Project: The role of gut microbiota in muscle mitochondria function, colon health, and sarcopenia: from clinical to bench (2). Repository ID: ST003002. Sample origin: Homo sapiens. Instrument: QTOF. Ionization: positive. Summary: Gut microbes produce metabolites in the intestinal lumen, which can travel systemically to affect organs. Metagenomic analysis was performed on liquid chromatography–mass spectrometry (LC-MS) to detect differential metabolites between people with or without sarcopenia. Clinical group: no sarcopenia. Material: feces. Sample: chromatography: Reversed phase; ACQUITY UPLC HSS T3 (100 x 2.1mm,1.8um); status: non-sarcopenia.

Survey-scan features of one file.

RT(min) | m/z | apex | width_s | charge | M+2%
7.03 | 346.3 | 7.6e2 | 63 | - | -
7.03 | 283.2 | 3.3e2 | 10 | - | -
7.04 | 95.1 | 2.6e2 | 4 | - | -
7.05 | 295.2 | 9.8e2 | 35 | - | -
7.05 | 369.2 | 4.3e2 | 61 | - | -
7.06 | 364.3 | 3.6e2 | 28 | - | -
7.07 | 241.1 | 3.3e2 | 16 | - | -
7.08 | 81.0 | 3.1e2 | 7 | - | -
7.09 | 293.2 | 9.9e2 | 12 | - | -
7.09 | 255.2 | 4.6e2 | 34 | - | -
7.10 | 189.1 | 1.3e3 | 3 | - | -
7.10 | 159.0 | 3.5e2 | 7 | - | -
7.11 | 253.2 | 6.3e2 | 19 | - | -
7.12 | 261.1 | 5.2e2 | 4 | - | -
7.13 | 351.2 | 9.8e2 | 59 | - | -
7.14 | 447.3 | 7.6e2 | 3 | - | -
7.14 | 310.3 | 6.6e2 | 3 | - | -
7.14 | 407.3 | 6.0e2 | 2 | - | -
7.14 | 330.2 | 4.4e2 | 2 | - | -
7.14 | 81.0 | 2.9e2 | 3 | - | -
7.15 | 451.2 | 1.6e3 | 3 | - | -
7.15 | 473.1 | 1.0e3 | 3 | - | -
7.15 | 453.2 | 5.9e2 | 2 | - | -
7.15 | 475.1 | 3.7e2 | 2 | - | -
7.18 | 159.0 | 4.6e2 | 10 | - | -
7.18 | 286.2 | 3.4e2 | 21 | - | -
7.18 | 298.3 | 3.4e2 | 3 | - | -
7.20 | 328.2 | 6.4e2 | 24 | - | -
7.22 | 803.5 | 1.2e3 | 2 | 1 | -
7.23 | 373.3 | 6.2e2 | 3 | - | -
7.23 | 95.1 | 3.2e2 | 10 | - | -
7.24 | 323.2 | 3.0e2 | 7 | - | -
7.26 | 457.3 | 5.7e2 | 3 | - | -
7.26 | 297.2 | 2.8e2 | 3 | - | -
7.27 | 300.3 | 4.2e2 | 2 | - | -
7.28 | 443.3 | 8.6e2 | 3 | - | -
7.28 | 291.2 | 6.5e2 | 24 | - | -
7.28 | 335.2 | 7.6e2 | 40 | - | -
7.28 | 241.0 | 3.9e2 | 8 | - | -
7.28 | 305.2 | 3.5e2 | 5 | - | -
7.29 | 390.4 | 1.2e3 | 4 | - | -
7.29 | 258.3 | 6.8e2 | 5 | - | -
7.29 | 369.3 | 4.0e2 | 2 | - | -
7.31 | 475.3 | 9.0e2 | 3 | - | -
7.31 | 275.2 | 4.2e2 | 6 | - | -
7.32 | 288.3 | 5.9e2 | 6 | - | -
7.32 | 108.0 | 4.9e2 | 83 | - | -
7.33 | 89.1 | 3.4e2 | 23 | - | -
7.34 | 119.1 | 9.0e2 | 3 | - | -
7.34 | 651.3 | 4.6e2 | 2 | - | -
7.34 | 629.3 | 4.3e2 | 2 | - | -
7.34 | 229.1 | 3.0e2 | 10 | - | -
7.35 | 432.2 | 9.4e2 | 3 | - | -
7.35 | 453.2 | 7.2e2 | 3 | - | -
7.37 | 337.2 | 3.3e2 | 7 | - | -
7.38 | 291.2 | 9.4e2 | 15 | - | -
7.38 | 339.0 | 6.3e2 | 84 | - | -
7.38 | 187.1 | 3.1e2 | 4 | - | -
7.40 | 443.3 | 1.2e3 | 3 | - | -
7.40 | 403.3 | 1.0e3 | 3 | - | -
7.40 | 421.3 | 8.0e2 | 3 | - | -
7.40 | 300.3 | 3.0e2 | 3 | - | -
7.40 | 228.2 | 3.0e2 | 10 | - | -
7.41 | 81.0 | 2.6e2 | 7 | - | -
7.42 | 286.1 | 1.9e3 | 3 | - | -
7.42 | 263.0 | 7.2e2 | 82 | - | -
7.42 | 329.0 | 3.6e2 | 4 | - | -
7.43 | 327.0 | 4.0e2 | 4 | - | -
7.44 | 281.2 | 7.2e2 | 10 | - | -
7.45 | 353.2 | 3.4e2 | 5 | - | -
7.45 | 223.2 | 2.9e2 | 4 | - | -
7.45 | 100.0 | 2.7e2 | 5 | - | -
7.46 | 357.3 | 1.9e3 | 3 | 1 | -
7.46 | 364.3 | 3.6e2 | 8 | - | -
7.46 | 81.0 | 2.6e2 | 2 | - | -
7.47 | 297.2 | 3.8e2 | 6 | - | -
7.47 | 95.1 | 3.4e2 | 4 | - | -
7.47 | 475.3 | 3.1e2 | 2 | - | -
7.48 | 83.0 | 2.9e2 | 4 | - | -
7.49 | 581.2 | 9.3e2 | 4 | 1 | -
7.49 | 583.3 | 3.4e2 | 3 | - | -
7.49 | 81.0 | 3.0e2 | 4 | - | -
7.51 | 159.0 | 3.7e2 | 14 | - | -
7.52 | 251.2 | 5.6e2 | 26 | - | -
7.52 | 286.2 | 3.3e2 | 9 | - | -
7.52 | 241.0 | 2.8e2 | 5 | - | -
7.52 | 229.1 | 2.7e2 | 3 | - | -
7.52 | 269.2 | 1.0e3 | 15 | - | -
7.52 | 337.2 | 4.8e2 | 6 | - | -
7.52 | 321.2 | 4.6e2 | 14 | - | -
7.52 | 529.9 | 4.5e2 | 77 | - | -
7.53 | 300.3 | 1.6e3 | 3 | - | -
7.54 | 282.3 | 8.4e2 | 3 | - | -
7.57 | 474.2 | 9.0e2 | 3 | - | -
7.57 | 789.5 | 6.2e2 | 2 | - | -
7.57 | 159.0 | 2.7e2 | 3 | - | -
7.57 | 768.5 | 1.9e3 | 3 | 1 | -
7.57 | 407.3 | 5.5e2 | 3 | - | -
7.58 | 421.3 | 1.2e3 | 4 | - | -
7.58 | 434.3 | 4.1e2 | 2 | - | -
